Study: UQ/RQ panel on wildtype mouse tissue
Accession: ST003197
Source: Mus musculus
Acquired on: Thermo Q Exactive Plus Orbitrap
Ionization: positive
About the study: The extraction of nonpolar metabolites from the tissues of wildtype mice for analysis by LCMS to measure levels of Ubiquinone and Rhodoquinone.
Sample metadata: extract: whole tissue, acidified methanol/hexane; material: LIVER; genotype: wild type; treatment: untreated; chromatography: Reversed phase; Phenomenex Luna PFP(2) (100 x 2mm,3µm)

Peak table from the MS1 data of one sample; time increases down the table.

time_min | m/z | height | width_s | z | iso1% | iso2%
2.03 | 840.545 | 2.2e4 | 12 | - | - | -
2.03 | 731.548 | 1.7e4 | 1 | - | - | -
2.04 | 864.520 | 1.6e4 | 3 | - | - | -
2.04 | 803.539 | 2.6e4 | 4 | - | - | -
2.04 | 860.493 | 2.4e4 | 5 | - | - | -
2.05 | 866.512 | 1.8e4 | 4 | - | - | -
2.06 | 798.603 | 2.8e4 | 10 | - | - | -
2.06 | 878.566 | 1.7e4 | 1 | - | - | -
2.06 | 875.534 | 1.7e4 | 7 | - | - | -
2.07 | 839.544 | 2.1e4 | 11 | - | - | -
2.08 | 821.595 | 2.3e4 | 6 | - | - | -
2.09 | 731.532 | 2.7e4 | 6 | - | - | -
2.09 | 907.602 | 1.9e4 | 5 | - | - | -
2.09 | 854.578 | 2.2e4 | 2 | - | - | -
2.09 | 801.678 | 1.7e4 | 2 | - | - | -
2.09 | 869.523 | 1.7e4 | 3 | - | - | -
2.09 | 784.284 | 1.6e4 | 2 | - | - | -
2.10 | 801.697 | 2.0e4 | 1 | - | - | -
2.10 | 886.535 | 2.3e4 | 2 | - | - | -
2.10 | 855.567 | 1.6e4 | 1 | - | - | -
2.11 | 826.551 | 1.8e4 | 9 | - | - | -
2.11 | 840.551 | 2.2e4 | 3 | - | - | -
2.11 | 857.582 | 1.8e4 | 3 | - | - | -
2.12 | 868.512 | 3.1e4 | 4 | - | - | -
2.12 | 874.541 | 2.8e4 | 3 | - | - | -
2.12 | 821.584 | 2.6e4 | 5 | - | - | -
2.12 | 907.601 | 1.7e4 | 2 | - | - | -
2.12 | 817.554 | 1.7e4 | 11 | - | - | -
2.12 | 801.679 | 1.7e4 | 3 | - | - | -
2.12 | 844.531 | 1.6e4 | 2 | - | - | -
2.13 | 854.566 | 2.0e4 | 1 | - | - | -
2.13 | 822.597 | 1.9e4 | 2 | - | - | -
2.13 | 903.573 | 1.7e4 | 2 | - | - | -
2.14 | 853.537 | 1.8e4 | 1 | - | - | -
2.14 | 860.495 | 2.3e4 | 4 | - | - | -
2.14 | 861.523 | 1.8e4 | 9 | - | - | -
2.14 | 907.623 | 2.1e4 | 2 | - | - | -
2.14 | 857.577 | 1.9e4 | 4 | - | - | -
2.15 | 822.581 | 2.2e4 | 13 | - | - | -
2.15 | 874.532 | 2.1e4 | 2 | - | - | -
2.15 | 854.576 | 2.3e4 | 3 | - | - | -
2.15 | 878.585 | 1.7e4 | 1 | - | - | -
2.16 | 848.547 | 2.3e4 | 6 | - | - | -
2.16 | 886.541 | 2.4e4 | 15 | - | - | -
2.17 | 821.596 | 2.1e4 | 2 | - | - | -
2.17 | 848.536 | 2.5e4 | 1 | - | - | -
2.17 | 860.513 | 2.7e4 | 2 | - | - | -
2.17 | 886.550 | 2.1e4 | 1 | - | - | -
2.17 | 799.665 | 2.1e4 | 17 | - | - | -
2.18 | 731.533 | 2.2e4 | 4 | - | - | -
2.18 | 600.509 | 2.0e4 | 1 | - | - | -
2.19 | 875.535 | 1.6e4 | 4 | - | - | -
2.19 | 853.527 | 2.2e4 | 20 | - | - | -
2.19 | 846.557 | 1.6e4 | 1 | - | - | -
2.20 | 844.530 | 1.9e4 | 4 | - | - | -
2.20 | 784.285 | 1.7e4 | 3 | - | - | -
2.20 | 874.542 | 3.0e4 | 2 | - | - | -
2.20 | 779.563 | 1.8e4 | 2 | - | - | -
2.20 | 868.513 | 2.6e4 | 1 | - | - | -
2.21 | 748.573 | 2.0e4 | 3 | - | - | -
2.21 | 870.538 | 1.7e4 | 16 | - | - | -
2.21 | 848.541 | 2.4e4 | 6 | - | - | -
2.21 | 600.504 | 2.3e4 | 4 | - | - | -
2.22 | 942.520 | 1.6e4 | 2 | - | - | -
2.22 | 839.553 | 1.6e4 | 1 | - | - | -
2.23 | 798.605 | 2.4e4 | 2 | - | - | -
2.23 | 731.529 | 2.0e4 | 2 | - | - | -
2.24 | 821.581 | 2.2e4 | 2 | - | - | -
2.24 | 881.502 | 1.7e4 | 1 | - | - | -
2.25 | 857.579 | 2.2e4 | 2 | - | - | -
2.25 | 843.521 | 2.0e4 | 4 | - | - | -
2.25 | 912.558 | 1.8e4 | 3 | - | - | -
2.25 | 868.527 | 3.0e4 | 3 | 1 | 63 | -
2.25 | 854.568 | 2.2e4 | 5 | 1 | 66 | -
2.25 | 874.540 | 2.7e4 | 2 | - | - | -
2.25 | 822.594 | 2.0e4 | 2 | - | - | -
2.25 | 864.520 | 1.7e4 | 3 | - | - | -
2.25 | 878.565 | 1.6e4 | 12 | - | - | -
2.26 | 784.284 | 1.7e4 | 3 | - | - | -
2.27 | 900.547 | 1.8e4 | 30 | - | - | -
2.29 | 731.531 | 2.4e4 | 2 | - | - | -
2.29 | 907.618 | 2.2e4 | 3 | - | - | -
2.29 | 821.580 | 1.8e4 | 1 | - | - | -
2.29 | 801.679 | 1.9e4 | 4 | - | - | -
2.29 | 798.603 | 2.6e4 | 5 | - | - | -
2.30 | 743.547 | 2.7e4 | 36 | - | - | -
2.30 | 822.582 | 2.1e4 | 2 | - | - | -
2.30 | 779.561 | 1.9e4 | 1 | - | - | -
2.30 | 731.548 | 2.2e4 | 5 | - | - | -
2.30 | 844.531 | 1.9e4 | 9 | - | - | -
2.30 | 912.555 | 1.8e4 | 7 | - | - | -
2.30 | 748.580 | 2.3e4 | 17 | - | - | -
2.30 | 600.505 | 2.1e4 | 9 | - | - | -
2.31 | 874.537 | 3.1e4 | 3 | - | - | -
2.32 | 858.501 | 4.2e4 | 1 | - | - | -
2.32 | 869.519 | 1.7e4 | 2 | - | - | -
2.32 | 852.511 | 3.1e4 | 14 | - | - | -
2.32 | 882.509 | 1.6e4 | 6 | - | - | -
2.32 | 852.507 | 2.8e4 | 2 | - | - | -
2.33 | 798.586 | 2.1e4 | 1 | - | - | -
2.33 | 868.526 | 2.9e4 | 11 | - | - | -
2.34 | 848.548 | 2.1e4 | 5 | - | - | -
2.34 | 907.615 | 2.0e4 | 1 | - | - | -
2.34 | 784.284 | 1.6e4 | 2 | - | - | -
2.34 | 860.492 | 2.9e4 | 11 | - | - | -
2.35 | 799.682 | 2.3e4 | 1 | - | - | -
2.35 | 854.580 | 1.9e4 | 3 | - | - | -
2.35 | 840.543 | 2.1e4 | 4 | - | - | -
2.35 | 843.525 | 2.0e4 | 30 | - | - | -
2.35 | 768.786 | 1.7e4 | 3 | - | - | -
2.36 | 779.567 | 2.0e4 | 1 | - | - | -
2.36 | 826.555 | 1.8e4 | 3 | - | - | -
2.37 | 814.681 | 3.7e4 | 1 | - | - | -
2.37 | 907.602 | 1.7e4 | 2 | - | - | -
2.37 | 864.532 | 1.6e4 | 1 | - | - | -
2.39 | 600.506 | 2.2e4 | 6 | - | - | -
2.39 | 854.566 | 1.9e4 | 7 | - | - | -
2.40 | 907.624 | 2.1e4 | 3 | - | - | -
2.40 | 800.618 | 1.7e4 | 2 | - | - | -
2.40 | 774.593 | 3.0e4 | 48 | - | - | -
2.40 | 822.574 | 2.0e4 | 1 | - | - | -
2.40 | 798.590 | 2.5e4 | 1 | - | - | -
2.41 | 848.552 | 2.1e4 | 1 | 1 | 61 | 67
2.41 | 857.567 | 1.8e4 | 1 | - | - | -
2.41 | 882.514 | 1.7e4 | 2 | - | - | -
2.41 | 860.490 | 2.3e4 | 6 | - | - | -
2.41 | 779.557 | 2.1e4 | 8 | - | - | -
2.41 | 877.559 | 2.1e4 | 8 | - | - | -
2.41 | 839.548 | 2.0e4 | 9 | - | - | -
2.41 | 799.679 | 2.2e4 | 8 | - | - | -
2.42 | 869.533 | 1.6e4 | 1 | - | - | -
2.42 | 821.586 | 2.4e4 | 16 | - | - | -
2.42 | 854.574 | 2.1e4 | 3 | - | - | -
2.42 | 768.321 | 1.8e4 | 2 | - | - | -
2.43 | 870.539 | 1.7e4 | 10 | - | - | -
2.43 | 768.785 | 1.7e4 | 2 | - | - | -
2.43 | 875.537 | 1.8e4 | 23 | - | - | -
2.44 | 916.530 | 1.7e4 | 10 | - | - | -
2.44 | 815.551 | 2.5e4 | 5 | - | - | -
2.44 | 798.603 | 2.4e4 | 3 | - | - | -
2.44 | 840.546 | 2.0e4 | 11 | - | - | -
2.46 | 852.525 | 2.9e4 | 2 | - | - | -
2.46 | 848.541 | 2.2e4 | 10 | - | - | -
2.46 | 857.582 | 2.2e4 | 3 | - | - | -
2.47 | 815.543 | 2.5e4 | 4 | - | - | -
2.47 | 884.514 | 2.8e4 | 6 | - | - | -
2.47 | 768.846 | 2.3e4 | 5 | - | - | -
2.48 | 731.532 | 2.1e4 | 2 | - | - | -
2.48 | 798.590 | 2.1e4 | 1 | - | - | -
2.48 | 854.581 | 1.9e4 | 2 | - | - | -
2.48 | 878.569 | 1.8e4 | 4 | - | - | -
2.49 | 853.537 | 1.6e4 | 3 | - | - | -
2.49 | 886.542 | 2.3e4 | 17 | - | - | -
2.49 | 854.570 | 1.8e4 | 2 | - | - | -
2.50 | 890.572 | 1.9e4 | 1 | - | - | -
2.50 | 822.577 | 2.0e4 | 3 | - | - | -
2.50 | 784.284 | 1.7e4 | 1 | - | - | -
2.51 | 868.529 | 3.2e4 | 20 | - | - | -
2.51 | 874.541 | 2.8e4 | 12 | - | - | -
2.51 | 801.697 | 2.5e4 | 11 | - | - | -
2.51 | 815.556 | 2.3e4 | 1 | - | - | -
2.51 | 907.595 | 1.7e4 | 2 | - | - | -
2.52 | 731.534 | 2.0e4 | 1 | - | - | -
2.52 | 799.665 | 1.6e4 | 1 | - | - | -
2.53 | 798.605 | 2.2e4 | 3 | - | - | -
2.53 | 801.677 | 1.9e4 | 1 | - | - | -
2.54 | 907.623 | 2.2e4 | 6 | - | - | -
2.54 | 857.576 | 2.1e4 | 3 | - | - | -
2.54 | 878.563 | 1.7e4 | 4 | - | - | -
2.54 | 768.846 | 1.9e4 | 6 | - | - | -
2.55 | 822.592 | 1.9e4 | 1 | - | - | -
2.55 | 916.536 | 1.7e4 | 2 | - | - | -
2.55 | 857.601 | 2.5e4 | 3 | - | - | -
2.55 | 799.683 | 2.4e4 | 2 | - | - | -
2.55 | 748.582 | 2.4e4 | 7 | - | - | -
2.55 | 798.584 | 1.7e4 | 1 | - | - | -
2.56 | 911.552 | 3.4e4 | 97 | - | - | -
2.56 | 839.537 | 1.7e4 | 2 | - | - | -
2.57 | 857.581 | 2.0e4 | 1 | - | - | -
2.57 | 854.564 | 1.6e4 | 1 | - | - | -
2.57 | 779.555 | 2.2e4 | 4 | - | - | -
2.57 | 731.546 | 1.8e4 | 1 | - | - | -
2.57 | 826.554 | 1.7e4 | 6 | 1 | 72 | -
2.57 | 815.552 | 2.8e4 | 7 | - | - | -
2.58 | 852.518 | 2.9e4 | 3 | 1 | 64 | -
2.58 | 907.600 | 2.0e4 | 18 | - | - | -
2.58 | 877.554 | 2.3e4 | 2 | - | - | -
2.58 | 779.561 | 2.4e4 | 2 | - | - | -
2.58 | 798.587 | 2.2e4 | 1 | - | - | -
2.59 | 942.511 | 1.6e4 | 2 | - | - | -
2.59 | 600.503 | 2.2e4 | 12 | - | - | -
2.60 | 801.697 | 2.4e4 | 9 | - | - | -
2.60 | 877.560 | 2.3e4 | 7 | - | - | -
2.60 | 860.628 | 1.9e4 | 7 | - | - | -
2.60 | 748.571 | 2.1e4 | 3 | - | - | -
2.61 | 798.604 | 2.7e4 | 6 | - | - | -
2.61 | 839.547 | 1.8e4 | 3 | - | - | -
2.61 | 925.510 | 2.7e4 | 64 | - | - | -
2.62 | 874.541 | 2.4e4 | 4 | - | - | -
2.62 | 854.558 | 1.9e4 | 1 | - | - | -
2.62 | 860.512 | 1.9e4 | 3 | - | - | -
2.62 | 848.550 | 2.2e4 | 7 | - | - | -
2.62 | 822.580 | 2.0e4 | 2 | - | - | -
2.63 | 848.546 | 2.3e4 | 9 | - | - | -
2.63 | 916.529 | 1.8e4 | 14 | 1 | 60 | -
2.63 | 900.557 | 1.7e4 | 3 | - | - | -
2.65 | 821.586 | 2.2e4 | 6 | - | - | -
2.65 | 803.538 | 2.9e4 | 73 | - | - | -
2.65 | 768.846 | 1.9e4 | 6 | - | - | -
2.65 | 815.550 | 2.4e4 | 12 | - | - | -
2.66 | 600.512 | 2.4e4 | 2 | - | - | -
2.66 | 839.536 | 2.0e4 | 2 | - | - | -
2.66 | 852.508 | 2.4e4 | 1 | - | - | -
2.67 | 741.523 | 2.0e4 | 2 | - | - | -
2.67 | 798.581 | 1.9e4 | 1 | - | - | -
2.67 | 858.491 | 3.2e4 | 34 | - | - | -
2.67 | 848.535 | 1.9e4 | 2 | 1 | 54 | -
2.68 | 860.511 | 1.9e4 | 1 | - | - | -
2.68 | 814.679 | 3.8e4 | 3 | - | - | -
2.68 | 600.511 | 2.1e4 | 2 | - | - | -
2.68 | 860.491 | 2.3e4 | 2 | - | - | -
2.68 | 853.540 | 1.7e4 | 5 | - | - | -
2.69 | 884.517 | 3.2e4 | 14 | - | - | -
2.69 | 821.578 | 1.8e4 | 1 | - | - | -
2.69 | 869.535 | 1.6e4 | 2 | - | - | -
2.69 | 864.524 | 1.6e4 | 11 | - | - | -
2.69 | 814.551 | 4.0e4 | 3 | - | - | -
2.69 | 854.567 | 1.9e4 | 7 | - | - | -
2.71 | 852.516 | 2.2e4 | 3 | - | - | -
2.71 | 779.562 | 2.4e4 | 9 | - | - | -
2.71 | 798.604 | 2.3e4 | 5 | - | - | -
2.71 | 821.587 | 2.1e4 | 7 | - | - | -
2.71 | 801.680 | 1.9e4 | 3 | - | - | -
2.71 | 843.524 | 1.7e4 | 14 | - | - | -
2.73 | 821.577 | 1.8e4 | 2 | - | - | -
2.73 | 822.582 | 2.3e4 | 2 | - | - | -
2.74 | 748.577 | 2.4e4 | 8 | - | - | -
2.74 | 912.554 | 1.8e4 | 29 | - | - | -
2.74 | 872.548 | 1.7e4 | 21 | - | - | -
2.74 | 890.589 | 2.7e4 | 44 | - | - | -
2.74 | 874.536 | 2.0e4 | 1 | - | - | -
2.75 | 884.521 | 2.4e4 | 2 | - | - | -
2.75 | 874.543 | 2.5e4 | 7 | - | - | -
2.75 | 860.511 | 2.1e4 | 6 | - | - | -
2.75 | 854.569 | 1.9e4 | 7 | - | - | -
2.76 | 907.624 | 2.0e4 | 2 | - | - | -
2.77 | 903.573 | 1.8e4 | 20 | - | - | -
2.77 | 886.542 | 2.3e4 | 8 | - | - | -
2.77 | 926.517 | 1.7e4 | 5 | - | - | -
2.77 | 779.559 | 2.4e4 | 4 | - | - | -
2.77 | 731.535 | 2.1e4 | 3 | - | - | -
2.78 | 814.682 | 4.0e4 | 5 | - | - | -
2.78 | 874.552 | 2.4e4 | 2 | - | - | -
2.79 | 801.677 | 2.0e4 | 1 | - | - | -
2.80 | 600.504 | 2.3e4 | 5 | - | - | -
2.80 | 822.608 | 1.8e4 | 1 | - | - | -
2.80 | 884.517 | 2.5e4 | 29 | - | - | -
2.81 | 822.580 | 2.4e4 | 1 | - | - | -
2.81 | 868.533 | 2.9e4 | 72 | - | - | -
2.81 | 852.519 | 2.2e4 | 9 | - | - | -
2.81 | 860.498 | 2.0e4 | 1 | - | - | -
2.82 | 877.569 | 2.1e4 | 5 | - | - | -
2.82 | 886.549 | 2.0e4 | 2 | - | - | -
2.83 | 840.551 | 1.9e4 | 11 | - | - | -
2.83 | 860.626 | 2.0e4 | 9 | - | - | -
2.83 | 821.583 | 2.0e4 | 13 | - | - | -
2.83 | 815.692 | 2.4e4 | 14 | - | - | -
2.83 | 748.582 | 2.2e4 | 4 | - | - | -
2.83 | 926.519 | 1.9e4 | 23 | - | - | -
2.84 | 860.514 | 1.8e4 | 1 | - | - | -
2.85 | 779.569 | 2.0e4 | 2 | - | - | -
2.85 | 877.557 | 2.0e4 | 11 | 1 | 68 | -
2.85 | 814.682 | 3.3e4 | 1 | - | - | -
2.85 | 900.549 | 1.8e4 | 17 | - | - | -
2.86 | 814.705 | 4.3e4 | 7 | - | - | -
2.87 | 821.594 | 1.8e4 | 1 | - | - | -
2.87 | 890.585 | 2.3e4 | 6 | - | - | -
2.87 | 801.680 | 1.9e4 | 1 | - | - | -
2.87 | 822.596 | 1.9e4 | 1 | - | - | -
2.88 | 798.604 | 2.6e4 | 9 | - | - | -
2.88 | 731.538 | 2.0e4 | 4 | - | - | -
2.88 | 852.526 | 1.9e4 | 1 | - | - | -
2.88 | 814.550 | 3.8e4 | 3 | - | - | -
2.88 | 600.506 | 2.3e4 | 7 | - | - | -
2.88 | 890.575 | 2.0e4 | 1 | - | - | -
2.89 | 860.627 | 1.7e4 | 4 | 1 | 53 | -
2.89 | 907.603 | 2.0e4 | 2 | - | - | -
2.90 | 779.570 | 2.2e4 | 2 | - | - | -
2.90 | 852.509 | 1.7e4 | 1 | - | - | -
2.90 | 748.572 | 1.9e4 | 2 | - | - | -
2.91 | 815.689 | 2.1e4 | 1 | - | - | -
2.91 | 600.510 | 1.9e4 | 2 | - | - | -
2.91 | 815.696 | 2.4e4 | 23 | - | - | -
2.92 | 884.525 | 2.9e4 | 5 | - | - | -
2.92 | 886.543 | 2.4e4 | 8 | - | - | -
2.92 | 860.509 | 2.3e4 | 5 | 1 | 61 | -
2.92 | 890.585 | 2.5e4 | 8 | - | - | -
2.93 | 748.579 | 2.0e4 | 40 | - | - | -
2.93 | 758.210 | 1.6e4 | 70 | - | - | -
2.95 | 912.553 | 1.7e4 | 19 | - | - | -
2.95 | 822.589 | 1.9e4 | 3 | - | - | -
2.95 | 779.567 | 2.0e4 | 1 | - | - | -
2.96 | 838.531 | 4.3e4 | 13 | - | - | -
2.96 | 798.583 | 1.7e4 | 2 | - | - | -
2.96 | 842.520 | 2.9e4 | 40 | - | - | -
2.97 | 844.526 | 1.6e4 | 2 | 1 | 49 | -
2.97 | 600.510 | 2.2e4 | 1 | - | - | -
2.97 | 878.571 | 1.6e4 | 1 | 1 | 48 | -
2.99 | 860.513 | 1.8e4 | 8 | 1 | 77 | -
2.99 | 874.543 | 2.5e4 | 17 | - | - | -
2.99 | 779.566 | 2.4e4 | 3 | - | - | -
3.00 | 925.519 | 1.9e4 | 3 | - | - | -
3.01 | 600.508 | 2.1e4 | 5 | - | - | -
3.05 | 814.552 | 3.5e4 | 10 | - | - | -
3.07 | 748.567 | 1.6e4 | 7 | - | - | -
3.11 | 814.680 | 3.9e4 | 20 | - | - | -
3.13 | 798.606 | 2.3e4 | 10 | - | - | -
3.16 | 925.510 | 2.1e4 | 10 | - | - | -
3.17 | 822.607 | 2.5e4 | 10 | - | - | -
3.18 | 907.599 | 1.6e4 | 36 | - | - | -
3.19 | 798.585 | 2.0e4 | 6 | - | - | -
3.19 | 890.572 | 2.0e4 | 7 | - | - | -
3.20 | 852.521 | 1.8e4 | 5 | - | - | -
3.23 | 800.649 | 1.8e4 | 6 | - | - | -
3.25 | 822.610 | 2.2e4 | 4 | - | - | -
3.27 | 840.550 | 2.0e4 | 30 | - | - | -
3.34 | 814.528 | 4.1e4 | 20 | - | - | -
3.34 | 798.589 | 2.0e4 | 3 | - | - | -
3.34 | 925.504 | 1.7e4 | 3 | - | - | -
3.40 | 861.619 | 1.8e4 | 10 | - | - | -
3.41 | 838.530 | 4.3e4 | 6 | - | - | -
3.41 | 815.694 | 2.4e4 | 9 | - | - | -
3.43 | 814.706 | 4.2e4 | 10 | - | - | -
3.43 | 844.534 | 2.0e4 | 30 | - | - | -
3.43 | 822.597 | 2.0e4 | 4 | - | - | -
3.44 | 854.567 | 1.6e4 | 38 | - | - | -
3.49 | 860.618 | 2.9e4 | 36 | - | - | -
3.51 | 736.472 | 2.6e4 | 14 | - | - | -
3.56 | 890.554 | 2.7e4 | 9 | - | - | -
3.56 | 798.606 | 2.2e4 | 14 | - | - | -
3.56 | 926.523 | 1.6e4 | 17 | - | - | -
3.60 | 925.503 | 1.8e4 | 4 | - | - | -
3.61 | 842.515 | 2.0e4 | 4 | - | - | -
3.62 | 814.529 | 3.8e4 | 7 | - | - | -
3.67 | 884.524 | 2.4e4 | 41 | - | - | -
3.67 | 798.610 | 2.2e4 | 9 | - | - | -
3.68 | 815.557 | 1.7e4 | 6 | - | - | -
3.69 | 844.532 | 2.6e4 | 19 | - | - | -
3.71 | 815.697 | 2.5e4 | 22 | - | - | -
3.72 | 866.532 | 1.6e4 | 18 | - | - | -
3.77 | 896.547 | 1.7e4 | 7 | - | - | -
3.79 | 891.536 | 2.1e4 | 17 | - | - | -
3.79 | 848.550 | 1.9e4 | 23 | - | - | -
3.80 | 748.574 | 1.8e4 | 22 | - | - | -
3.81 | 858.517 | 1.9e4 | 6 | - | - | -
3.81 | 736.482 | 1.6e4 | 16 | - | - | -
3.82 | 874.543 | 3.1e4 | 51 | - | - | -
3.82 | 894.546 | 1.9e4 | 22 | - | - | -
3.82 | 925.515 | 1.6e4 | 18 | - | - | -
3.84 | 814.550 | 4.2e4 | 44 | 1 | 62 | -
3.84 | 903.572 | 2.1e4 | 49 | - | - | -
3.85 | 842.533 | 2.2e4 | 7 | - | - | -
3.86 | 840.549 | 2.4e4 | 25 | 1 | 58 | -
3.86 | 881.511 | 1.6e4 | 41 | - | - | -
3.87 | 875.543 | 1.9e4 | 35 | - | - | -
3.87 | 916.534 | 1.6e4 | 14 | - | - | -
3.88 | 763.599 | 4.3e4 | 3 | - | - | -
3.88 | 867.534 | 1.6e4 | 12 | - | - | -
3.89 | 902.582 | 4.4e4 | 86 | - | - | -
3.89 | 886.542 | 2.8e4 | 64 | - | - | -
3.89 | 731.544 | 2.3e4 | 8 | - | - | -
3.90 | 890.568 | 2.8e4 | 7 | - | - | -
3.90 | 848.549 | 2.5e4 | 3 | - | - | -
3.90 | 839.559 | 2.1e4 | 5 | - | - | -
3.91 | 816.557 | 3.3e4 | 13 | 1 | 60 | -
3.91 | 802.683 | 2.3e4 | 16 | - | - | -
3.91 | 872.550 | 2.2e4 | 11 | - | - | -
3.91 | 631.558 | 2.1e4 | 15 | - | - | -
3.91 | 942.535 | 1.7e4 | 7 | - | - | -
3.92 | 802.540 | 4.4e4 | 12 | - | - | -
3.92 | 855.569 | 3.7e4 | 14 | - | - | -
3.92 | 600.508 | 2.3e4 | 53 | - | - | -
3.94 | 758.799 | 3.0e4 | 15 | - | - | -
3.94 | 605.548 | 2.9e4 | 17 | 1 | 40 | -
3.94 | 850.551 | 2.4e4 | 21 | - | - | -
3.94 | 840.563 | 2.2e4 | 8 | - | - | -
3.94 | 807.067 | 2.1e4 | 15 | - | - | -
3.95 | 819.580 | 3.6e4 | 18 | - | - | -
3.95 | 641.547 | 2.2e4 | 17 | - | - | -
3.95 | 900.554 | 1.9e4 | 13 | - | - | -
3.97 | 652.536 | 2.8e4 | 18 | - | - | -
3.97 | 873.558 | 1.7e4 | 16 | - | - | -
3.98 | 621.492 | 3.4e4 | 7 | 1 | 55 | -
3.98 | 758.342 | 2.7e4 | 12 | - | - | -
3.98 | 729.559 | 2.5e4 | 20 | - | - | -
3.99 | 704.539 | 1.9e4 | 9 | - | - | -
3.99 | 914.788 | 1.8e4 | 9 | - | - | -
4.00 | 824.616 | 4.1e4 | 5 | - | - | -
4.00 | 807.259 | 3.6e4 | 13 | - | - | -
4.00 | 784.284 | 3.3e4 | 13 | - | - | -
